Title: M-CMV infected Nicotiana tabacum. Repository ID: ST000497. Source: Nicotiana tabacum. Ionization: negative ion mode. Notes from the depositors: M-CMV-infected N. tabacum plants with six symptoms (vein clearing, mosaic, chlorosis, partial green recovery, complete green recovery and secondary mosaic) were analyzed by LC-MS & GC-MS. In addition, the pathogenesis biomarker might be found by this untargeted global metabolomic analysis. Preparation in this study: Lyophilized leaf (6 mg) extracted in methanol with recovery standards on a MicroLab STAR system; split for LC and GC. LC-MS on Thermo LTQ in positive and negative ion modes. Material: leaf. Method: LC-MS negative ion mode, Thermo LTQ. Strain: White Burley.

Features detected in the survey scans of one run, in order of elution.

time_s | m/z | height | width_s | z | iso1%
45 | 631.8 | 9.2e2 | 3 | - | -
45 | 443.0 | 7.3e2 | 4 | - | -
46 | 334.9 | 3.7e3 | 3 | - | -
46 | 316.1 | 2.8e3 | 4 | - | -
46 | 391.0 | 2.5e3 | 4 | - | -
46 | 374.9 | 2.2e3 | 3 | - | -
46 | 300.0 | 2.1e3 | 4 | - | -
46 | 240.0 | 1.9e3 | 5 | - | -
46 | 492.3 | 1.8e3 | 5 | - | -
46 | 292.4 | 1.7e3 | 10 | - | -
46 | 313.1 | 1.4e3 | 6 | - | -
46 | 723.1 | 9.9e2 | 5 | - | -
46 | 156.3 | 9.6e2 | 8 | - | -
46 | 159.1 | 2.6e3 | 8 | - | -
46 | 296.1 | 1.9e3 | 4 | - | -
46 | 581.7 | 6.2e2 | 2 | - | -
46 | 612.9 | 5.3e2 | 3 | - | -
47 | 359.9 | 8.7e2 | 5 | - | -
47 | 474.3 | 6.9e2 | 3 | - | -
47 | 466.1 | 5.4e2 | 4 | - | -
47 | 300.8 | 2.9e3 | 7 | - | -
47 | 322.0 | 2.1e3 | 3 | - | -
47 | 362.1 | 1.7e3 | 3 | - | -
47 | 244.1 | 9.4e2 | 3 | - | -
47 | 350.9 | 8.3e2 | 4 | - | -
47 | 312.9 | 7.9e2 | 2 | - | -
47 | 551.5 | 7.6e2 | 1 | - | -
47 | 402.0 | 7.1e2 | 5 | - | -
48 | 236.5 | 3.4e3 | 4 | - | -
48 | 256.9 | 3.2e3 | 9 | - | -
48 | 562.0 | 4.8e2 | 4 | - | -
48 | 204.1 | 1.7e3 | 3 | - | -
48 | 317.9 | 1.1e3 | 7 | - | -
49 | 206.1 | 6.0e2 | 4 | - | -
49 | 379.1 | 4.4e3 | 2 | - | -
49 | 422.2 | 4.3e3 | 2 | - | -
49 | 478.8 | 3.8e3 | 3 | - | -
49 | 421.0 | 2.6e3 | 2 | - | -
49 | 418.9 | 2.1e3 | 3 | - | -
49 | 440.2 | 1.9e3 | 3 | - | -
49 | 439.0 | 1.3e3 | 2 | - | -
49 | 566.0 | 8.2e2 | 2 | - | -
49 | 578.7 | 7.7e2 | 4 | - | -
49 | 565.2 | 7.5e2 | 3 | - | -
49 | 540.9 | 6.9e2 | 6 | - | -
49 | 521.2 | 6.7e2 | 4 | - | -
49 | 494.3 | 6.0e2 | 4 | - | -
49 | 484.2 | 5.7e2 | 3 | - | -
49 | 525.0 | 5.3e2 | 5 | - | -
49 | 321.1 | 5.0e2 | 8 | - | -
50 | 721.2 | 4.2e3 | 2 | 1 | 27
50 | 705.2 | 2.3e3 | 2 | 1 | 57
50 | 743.2 | 1.7e3 | 2 | 1 | 66
50 | 759.2 | 1.4e3 | 2 | - | -
50 | 434.9 | 1.2e3 | 3 | - | -
50 | 480.7 | 1.1e3 | 3 | - | -
50 | 474.9 | 9.0e2 | 2 | - | -
50 | 483.0 | 6.5e2 | 2 | - | -
50 | 510.3 | 5.7e2 | 2 | - | -
50 | 563.1 | 5.5e2 | 3 | - | -
50 | 576.2 | 5.4e2 | 3 | - | -
50 | 530.1 | 5.1e2 | 3 | - | -
50 | 410.2 | 5.0e2 | 2 | - | -
50 | 605.5 | 4.9e2 | 2 | - | -
50 | 529.0 | 4.9e2 | 3 | - | -
50 | 520.4 | 4.9e2 | 3 | - | -
50 | 460.0 | 4.8e2 | 4 | - | -
50 | 577.1 | 4.7e2 | 4 | - | -
50 | 256.2 | 2.2e3 | 14 | - | -
50 | 503.2 | 1.0e3 | 3 | - | -
50 | 391.1 | 6.2e2 | 2 | - | -
50 | 528.1 | 6.2e2 | 3 | - | -
51 | 519.0 | 5.2e2 | 2 | - | -
51 | 292.0 | 5.3e2 | 5 | - | -
51 | 470.7 | 5.0e2 | 6 | - | -
52 | 332.2 | 6.7e2 | 3 | - | -
52 | 306.1 | 6.5e2 | 4 | - | -
52 | 319.5 | 5.3e2 | 7 | - | -
52 | 361.1 | 4.6e2 | 3 | - | -
53 | 309.1 | 1.8e3 | 3 | - | -
53 | 661.3 | 5.1e2 | 3 | - | -
53 | 293.2 | 4.7e2 | 3 | - | -
54 | 303.9 | 2.3e3 | 3 | 1 | 27
54 | 296.4 | 7.4e2 | 13 | - | -
54 | 264.9 | 1.9e3 | 2 | - | -
54 | 215.0 | 1.2e3 | 3 | - | -
54 | 423.1 | 4.7e2 | 2 | - | -
55 | 250.9 | 1.2e3 | 6 | - | -
55 | 282.6 | 6.9e2 | 6 | - | -
55 | 111.2 | 2.8e3 | 3 | - | -
56 | 310.9 | 2.2e3 | 7 | - | -
56 | 250.5 | 1.7e3 | 7 | - | -
56 | 351.2 | 5.0e2 | 4 | - | -
57 | 329.1 | 4.2e3 | 2 | - | -
57 | 234.1 | 1.3e3 | 4 | - | -
57 | 236.1 | 1.0e3 | 11 | - | -
58 | 536.2 | 1.3e3 | 3 | 1 | 29
58 | 382.2 | 1.1e3 | 2 | 1 | 31
58 | 267.5 | 4.6e2 | 3 | - | -
60 | 90.2 | 2.2e3 | 4 | - | -
